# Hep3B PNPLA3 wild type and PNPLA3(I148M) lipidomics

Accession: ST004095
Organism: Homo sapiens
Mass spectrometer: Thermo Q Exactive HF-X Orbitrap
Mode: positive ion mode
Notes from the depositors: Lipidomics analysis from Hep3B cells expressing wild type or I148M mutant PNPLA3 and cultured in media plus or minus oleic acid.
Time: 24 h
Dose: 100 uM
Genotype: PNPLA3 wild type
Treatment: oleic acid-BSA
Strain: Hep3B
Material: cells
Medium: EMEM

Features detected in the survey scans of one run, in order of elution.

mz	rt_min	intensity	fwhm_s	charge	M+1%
664.4566	15.17	1.8e6	15	-	-
1254.0231	15.17	1.3e6	6	1	78
604.6003	15.17	1.3e6	9	1	42
676.5873	15.17	9.7e5	10	-	-
680.4809	15.18	2.3e6	11	1	45
633.8822	15.18	1.5e6	8	-	-
367.3206	15.18	1.2e6	7	-	-
688.5202	15.18	9.6e5	103	-	-
337.4696	15.18	7.8e5	8	-	-
341.1231	15.18	7.5e5	7	-	-
703.5393	15.18	6.9e5	48	-	-
247.2417	15.20	1.2e6	6	-	-
214.4115	15.20	1.1e6	12	-	-
723.5100	15.20	9.9e5	14	1	58
644.3282	15.20	6.4e5	6	-	-
634.8732	15.20	5.9e5	7	-	-
265.2524	15.21	2.7e6	7	1	25
540.4465	15.21	1.2e6	288	-	-
711.5132	15.21	1.1e6	8	1	60
672.5252	15.21	9.0e5	258	-	-
627.5547	15.21	7.1e5	5	-	-
638.8636	15.21	6.5e5	5	-	-
663.4530	15.23	3.9e6	16	-	-
1280.0385	15.23	2.1e6	7	1	85
643.3119	15.23	1.5e6	5	-	-
644.4941	15.23	1.2e6	245	-	-
689.5215	15.23	8.3e5	10	-	-
716.5516	15.23	7.8e5	109	1	50
694.5977	15.23	7.7e5	10	-	-
695.6000	15.23	5.9e5	8	-	-
705.4972	15.24	2.8e6	7	1	48
403.2323	15.24	6.3e5	11	-	-
1283.1114	15.26	3.0e6	5	1	76
704.5570	15.26	1.0e6	8	1	37
703.6544	15.26	8.2e5	18	-	-
850.6307	15.26	7.2e5	13	-	-
269.2260	15.26	6.3e5	5	-	-
483.4082	15.26	5.7e5	202	-	-
972.7336	15.27	3.4e6	6	1	51
361.2733	15.27	3.2e6	6	1	35
846.6369	15.27	2.7e6	22	1	53
627.5327	15.27	1.5e6	5	1	35
287.2365	15.27	1.2e6	5	-	-
679.6341	15.27	5.5e5	23	-	-
798.5999	15.29	7.2e6	7	1	51
683.5007	15.29	6.3e6	4	1	48
824.6148	15.29	4.8e6	7	1	50
1288.0650	15.29	4.4e6	5	1	87
836.6151	15.29	3.1e6	8	1	41
668.6167	15.29	1.2e6	46	-	-
892.6786	15.29	1.0e6	17	1	51
1164.7962	15.29	7.8e5	5	1	97
1070.7026	15.29	7.1e5	4	1	61
807.6092	15.29	6.4e5	5	-	-
890.6631	15.29	6.1e5	8	-	-
826.6789	15.30	4.7e6	6	1	48
730.5739	15.30	3.9e6	7	1	50
552.5711	15.30	3.8e6	5	1	44
828.6470	15.30	3.1e6	23	1	57
825.6864	15.30	2.5e6	18	-	-
808.6661	15.30	1.9e6	6	1	48
866.6624	15.30	1.9e6	43	1	61
628.4990	15.30	1.1e6	196	-	-
813.6189	15.30	6.5e5	22	-	-
988.7294	15.32	9.4e5	6	1	64
311.2577	15.32	8.0e5	13	-	-
646.6114	15.32	7.4e5	6	-	-
688.5868	15.33	2.7e6	7	-	-
632.5972	15.33	6.9e5	7	1	51
713.6551	15.33	6.1e5	41	-	-
693.5427	15.35	2.2e6	6	1	60
709.5170	15.35	1.2e6	5	1	42
740.6186	15.35	8.3e5	6	1	47
745.5757	15.36	6.9e5	5	-	-
759.6731	15.38	7.7e5	23	-	-
217.1045	15.38	5.9e5	33	-	-
745.6559	15.41	5.4e6	23	-	-
744.6480	15.41	7.7e5	6	-	-
749.6063	15.41	6.8e5	8	1	65
739.5717	15.41	5.9e5	26	-	-
760.6938	15.42	6.1e5	22	1	50
669.5425	15.44	4.3e6	10	1	52
664.5870	15.44	4.1e6	10	-	-
775.6598	15.44	1.5e6	20	-	-
725.6870	15.44	8.3e5	22	-	-
352.2453	15.44	7.4e5	27	-	-
729.6601	15.46	2.4e6	22	1	41
946.7183	15.46	1.6e6	6	1	54
629.5493	15.46	5.5e5	10	1	49
1151.8135	15.46	5.4e5	6	1	67
780.5897	15.47	7.4e6	8	1	49
1134.7866	15.47	2.7e6	6	1	57
685.5167	15.47	1.6e6	10	1	45
707.4907	15.47	6.6e5	24	1	36
747.6085	15.47	6.0e5	33	-	-
747.6633	15.47	5.9e5	22	-	-
642.5791	15.49	7.0e6	8	1	47
602.5867	15.49	7.0e6	8	1	43
810.5988	15.49	2.5e6	20	1	55
1325.8665	15.49	1.5e6	7	1	72
369.3511	15.49	8.6e5	45	1	38
1342.8933	15.49	7.9e5	7	1	71
658.5538	15.49	6.5e5	8	1	50
620.5973	15.50	7.0e6	8	1	42
664.6351	15.50	1.8e6	8	-	-
634.6129	15.50	8.4e5	6	1	55
1265.8455	15.50	5.8e5	5	1	78
656.5944	15.50	5.6e5	6	-	-
772.6198	15.52	2.7e6	22	-	-
746.6601	15.52	2.4e6	22	-	-
806.6056	15.52	1.0e6	8	1	67
798.6367	15.52	7.6e5	44	-	-
892.6521	15.53	9.9e5	5	1	48
1138.7823	15.53	6.0e5	8	1	55
578.5868	15.55	4.9e6	6	1	41
271.1513	15.55	1.1e6	22	-	-
600.5692	15.55	1.1e6	6	1	47
622.6265	15.55	7.0e5	6	1	39
725.6081	15.55	6.1e5	28	-	-
576.5710	15.56	3.9e6	7	1	39
594.5815	15.56	3.6e6	7	1	42
616.5635	15.56	3.2e6	7	1	44
933.2694	15.56	1.8e6	8	-	-
934.2700	15.56	1.7e6	8	1	85
1027.9122	15.56	1.4e6	22	1	64
638.6182	15.56	8.1e5	7	1	40
631.5270	15.58	9.6e5	6	1	60
626.5709	15.58	6.1e5	6	1	45
707.6057	15.59	1.6e6	25	-	-
647.4584	15.59	1.4e6	11	1	50
713.6635	15.64	1.4e6	9	1	57
773.6221	15.64	8.6e5	5	-	-
1148.8020	15.64	6.5e5	5	1	79
1289.1333	15.64	5.9e5	5	1	76
686.6554	15.66	4.4e6	10	1	48
874.6306	15.66	4.4e6	7	1	51
801.6768	15.66	3.1e6	15	1	32
972.7331	15.66	1.1e6	6	1	60
1054.7068	15.66	8.7e5	5	1	76
652.6227	15.66	8.4e5	7	1	52
1316.1461	15.66	8.1e5	4	1	65
729.6893	15.66	7.2e5	10	-	-
704.6637	15.66	6.2e5	5	-	-
730.6879	15.66	5.7e5	4	-	-
848.6517	15.67	8.1e6	15	1	58
669.6284	15.67	6.2e6	11	1	50
1314.2008	15.67	4.0e6	5	1	93
684.5683	15.67	4.0e6	6	1	40
822.6353	15.67	3.2e6	11	1	46
771.6377	15.67	1.7e6	7	-	-
649.6601	15.67	1.7e6	11	1	59
610.5908	15.67	1.6e6	5	1	48
821.6492	15.67	1.2e6	15	-	-
986.8851	15.67	6.2e5	67	-	-
832.6609	15.70	6.2e6	7	1	54
792.6702	15.70	5.8e6	6	1	54
1481.2711	15.70	1.9e6	5	1	90
214.4135	15.70	9.3e5	17	-	-
748.6205	15.72	6.3e6	19	1	49
1645.3382	15.72	8.2e5	4	1	105
813.4907	15.72	7.1e5	6	3	158
447.3335	15.72	5.8e5	9	-	-
612.6050	15.72	5.5e5	4	-	-
903.6523	15.73	1.6e6	14	-	-
833.1586	15.73	1.6e6	9	-	-
857.7194	15.73	1.3e6	12	1	52
813.5415	15.73	1.1e6	11	-	-
1626.3608	15.75	3.3e6	8	1	91
807.9277	15.75	1.5e6	10	1	37
897.6344	15.75	1.1e6	13	1	59
892.6786	15.75	5.8e5	14	-	-
806.9374	15.76	3.5e6	9	-	-
820.5089	15.76	3.4e6	5	-	-
814.6190	15.76	2.2e6	13	-	-
916.6762	15.76	2.1e6	14	1	55
821.5288	15.76	1.7e6	9	-	-
1648.3401	15.76	1.7e6	7	1	124
819.6929	15.76	1.4e6	13	1	46
836.1686	15.76	1.4e6	10	1	23
1231.5133	15.76	1.2e6	6	2	75
203.4230	15.76	9.9e5	13	2	28
1242.0030	15.76	8.8e5	8	2	199
774.6366	15.78	3.1e6	26	1	47
904.6566	15.78	1.3e6	10	-	-
203.4170	15.78	1.3e6	14	2	22
795.6729	15.78	1.2e6	15	-	-
814.1099	15.78	1.1e6	14	1	47
853.6412	15.78	1.0e6	20	1	45
825.1727	15.78	9.6e5	8	-	-
971.6393	15.78	8.5e5	17	-	-
446.8320	15.78	8.3e5	12	-	-
203.6679	15.78	6.7e5	17	-	-
1310.4927	15.78	6.1e5	6	-	-
813.7992	15.79	1.8e6	11	1	55
426.3188	15.79	1.2e6	13	-	-
1587.2782	15.79	1.1e6	9	1	115
214.4099	15.79	1.0e6	10	-	-
770.6029	15.79	5.5e5	13	-	-
813.7535	15.81	6.4e6	10	1	44
822.5966	15.82	2.3e6	6	1	48
659.5961	15.82	2.2e6	7	1	48
820.5155	15.82	2.0e6	9	-	-
633.5798	15.82	1.8e6	8	1	51
796.5828	15.82	1.7e6	8	1	51
939.8457	15.82	1.6e6	8	1	47
1613.2902	15.82	1.5e6	8	1	109
1444.2016	15.82	7.6e5	11	1	110
813.2368	15.82	5.6e5	11	-	-
796.6765	15.83	7.1e5	16	-	-
426.8204	15.83	5.9e5	16	-	-
1355.8764	15.85	2.2e6	6	1	78
1372.9012	15.85	1.3e6	4	1	60
353.3045	15.85	5.9e5	6	-	-
1122.7865	15.87	5.6e6	7	1	65
848.6139	15.87	3.3e6	7	1	62
664.5867	15.87	2.5e6	7	-	-
652.5870	15.87	1.8e6	6	1	44
668.5916	15.87	1.8e6	6	-	-
657.5428	15.87	1.4e6	8	-	-
658.5485	15.87	1.1e6	6	1	44
1139.8120	15.87	1.0e6	5	1	69
339.2890	15.87	8.8e5	8	-	-
1470.2185	15.87	8.3e5	7	1	101
647.5599	15.87	8.2e5	5	-	-
809.5859	15.87	6.3e5	60	-	-
673.5211	15.87	5.9e5	11	-	-
642.5786	15.88	5.9e6	6	1	44
669.5431	15.88	2.0e6	5	1	50
664.6344	15.88	1.5e6	5	-	-
685.5159	15.88	8.4e5	6	-	-
1482.2188	15.88	5.8e5	5	1	79
812.6662	15.88	5.5e5	20	-	-
690.6024	15.90	2.8e6	7	1	55
806.6474	15.90	2.6e6	6	1	48
766.6544	15.90	2.5e6	6	1	50
748.5839	15.90	1.4e6	8	1	63
695.5584	15.90	1.4e6	6	1	50
1144.7691	15.90	7.4e5	6	-	-
711.5314	15.90	5.6e5	6	-	-
673.5771	15.90	5.4e5	6	-	-
872.6393	15.91	2.5e6	13	1	41
631.5263	15.91	1.6e6	7	1	52
626.5706	15.91	1.5e6	6	1	46
827.6320	15.91	1.4e6	12	-	-
647.5012	15.91	6.6e5	7	-	-
327.2891	15.91	5.5e5	4	-	-
838.6289	15.92	3.4e6	22	-	-
1178.8133	15.92	7.0e5	5	1	71
716.6178	15.94	6.9e6	5	1	44
721.5733	15.94	3.3e6	5	1	46
737.5468	15.94	1.4e6	5	1	44
824.6513	15.96	4.1e6	19	1	49
709.6117	15.96	6.3e5	9	1	60
864.6450	15.99	2.7e6	17	1	60
214.4103	15.99	6.1e5	12	-	-
839.6330	16.00	1.6e6	24	-	-
787.7361	16.00	8.2e5	14	1	36
645.4970	16.00	5.7e5	82	-	-
876.6453	16.01	1.2e6	7	1	71
861.6830	16.01	7.0e5	17	1	62
839.6994	16.04	6.0e6	18	1	58
571.4605	16.06	7.5e5	197	-	-
890.6618	16.07	6.7e5	18	-	-
850.6682	16.09	3.3e6	22	1	57
670.6076	16.10	5.7e5	5	1	68
1356.9085	16.12	4.5e6	6	1	75
1361.8633	16.12	2.6e6	6	1	72
846.6254	16.12	2.2e6	12	-	-
648.6273	16.12	1.4e6	7	1	41
791.6791	16.12	5.5e5	20	-	-
790.6302	16.13	7.8e6	19	1	55
616.6027	16.13	7.7e6	6	1	45
1339.8816	16.13	7.6e6	6	1	81
892.6783	16.13	3.0e6	17	1	74
868.6779	16.13	2.7e6	32	1	60
678.6502	16.13	2.4e6	5	1	45
707.6055	16.13	2.0e6	36	-	-
615.5795	16.13	1.1e6	11	-	-
672.5679	16.13	1.1e6	5	1	51
615.4866	16.13	7.8e5	293	-	-
960.7350	16.13	6.4e5	6	1	59
593.5974	16.15	4.6e6	12	1	41
556.4413	16.15	1.3e6	217	-	-
1152.7973	16.16	7.2e6	5	1	73
810.6839	16.16	1.5e6	4	1	68
646.6115	16.16	1.5e6	5	1	40
832.6637	16.16	1.5e6	5	1	54
1005.8557	16.16	1.1e6	40	1	73
847.6282	16.16	1.0e6	19	-	-
664.6209	16.16	9.3e5	6	1	52
716.6206	16.16	6.9e5	7	-	-
794.6059	16.16	5.7e5	6	1	69
1174.7778	16.18	8.6e5	5	1	78
721.5776	16.18	5.7e5	8	1	58
690.6028	16.21	1.6e6	6	1	65
695.5579	16.21	1.3e6	5	1	45
742.6337	16.22	1.0e6	5	1	73
1162.8173	16.22	9.8e5	6	1	69
664.5872	16.24	1.7e6	5	-	-
669.5426	16.25	2.1e6	5	1	42
685.5171	16.25	7.2e5	4	1	50
1027.9118	16.28	1.3e6	32	-	-
792.6711	16.30	5.2e6	12	1	67
819.6853	16.30	2.1e6	10	1	44
493.3881	16.30	8.3e5	13	1	33
771.6102	16.31	1.7e6	10	1	50
813.5957	16.31	9.8e5	10	-	-
707.4900	16.31	7.1e5	30	-	-
797.6258	16.33	3.5e6	12	1	60
766.6551	16.33	2.5e6	10	1	50
608.5971	16.33	1.6e6	11	1	45
660.6288	16.33	1.0e6	6	1	36
813.6095	16.33	9.7e5	16	-	-
682.6112	16.33	7.5e5	6	-	-
642.6190	16.33	6.9e5	6	1	58
980.2775	16.34	6.6e6	6	1	94
630.5792	16.34	1.5e6	9	1	37
590.5866	16.34	1.5e6	11	1	46
1028.9168	16.34	1.0e6	26	1	38
1007.2878	16.34	8.4e5	6	1	96
857.6827	16.34	6.8e5	12	1	66
508.5450	16.36	1.4e6	6	1	38
817.7013	16.36	1.1e6	17	-	-
760.6928	16.36	6.3e5	16	-	-
990.7439	16.37	1.7e6	7	1	59
939.8478	16.42	3.8e6	7	1	71
684.6114	16.42	1.4e6	79	-	-
956.8744	16.42	6.8e5	7	1	71
313.2732	16.43	5.9e6	5	1	24
852.6437	16.43	1.4e6	7	1	71
537.5351	16.43	1.0e6	199	-	-
1177.8285	16.43	1.0e6	5	1	70
623.5600	16.43	8.4e5	5	1	39
1294.1110	16.45	7.6e6	7	1	95
1158.7839	16.45	3.5e6	6	1	67
985.8808	16.45	2.5e6	132	-	-
1118.7911	16.45	1.6e6	5	1	76
919.8787	16.45	8.7e5	9	1	45
1310.0855	16.45	8.2e5	5	1	71
468.3893	16.45	7.3e5	175	-	-
723.5092	16.45	6.4e5	21	-	-
1153.8287	16.46	7.4e6	5	1	65
649.5761	16.46	3.3e6	5	1	50
1289.1555	16.46	2.8e6	5	1	74
832.6207	16.46	2.5e6	6	1	61
632.6328	16.46	2.2e6	5	1	56
716.6189	16.46	8.0e5	11	-	-
1315.1715	16.48	4.2e6	5	1	86
1336.1012	16.48	1.1e6	5	1	107
722.6283	16.48	8.1e5	5	1	46
739.5437	16.48	5.4e5	5	-	-
648.6281	16.49	3.3e6	5	1	52
630.6178	16.49	2.8e6	5	1	41
693.6131	16.49	1.6e6	6	1	34
798.6812	16.51	4.9e6	6	1	57
780.6705	16.51	1.3e6	6	1	51
670.6089	16.51	1.1e6	5	-	-
862.6301	16.51	6.7e5	5	1	62
634.6129	16.52	6.7e6	5	1	47
616.6024	16.52	5.6e6	5	1	44
614.5713	16.52	3.6e6	5	1	42
619.5269	16.52	3.2e6	6	1	43
579.5343	16.52	1.7e6	5	1	37
635.5007	16.52	1.0e6	5	1	36
820.6611	16.52	8.9e5	6	1	59
678.6500	16.52	6.9e5	5	-	-
1216.0633	16.52	6.8e5	4	1	99
605.5498	16.54	6.5e6	11	1	44
1268.0955	16.54	5.0e6	7	1	92
1242.0806	16.54	3.1e6	5	1	83
656.5950	16.54	2.5e6	5	-	-
1263.1408	16.54	9.9e5	11	1	104
965.8638	16.54	8.3e5	7	1	59
1237.1247	16.54	6.6e5	5	1	91
1279.1469	16.54	5.9e5	6	-	-
341.3048	16.56	6.8e6	5	1	24
661.5164	16.56	5.2e6	6	1	42
606.6181	16.57	8.7e5	7	1	45
352.2454	16.57	7.6e5	100	1	31
732.5898	16.59	1.1e6	6	1	53
826.6299	16.60	7.2e5	9	1	59
692.6182	16.63	2.4e6	7	1	41
758.6054	16.63	1.9e6	8	1	54
697.5738	16.63	1.6e6	6	1	51
1027.9103	16.63	1.2e6	135	-	-
246.1010	16.63	1.2e6	351	-	-
230.1236	16.63	5.8e5	126	-	-
713.5488	16.63	5.4e5	5	1	58
602.5843	16.65	7.5e5	5	1	35
580.6023	16.66	4.1e6	6	1	41
986.8847	16.66	6.7e5	60	-	-
282.2789	16.68	9.2e5	51	1	21
700.6059	16.68	9.0e5	96	-	-
874.6683	16.68	6.9e5	16	-	-
684.6509	16.68	6.3e5	5	-	-
686.5845	16.70	5.2e6	6	1	43
1296.2502	16.70	4.3e6	4	1	86
612.6075	16.70	4.1e6	5	1	45
654.6133	16.70	3.2e6	6	1	45
1302.2398	16.70	2.0e6	5	1	102
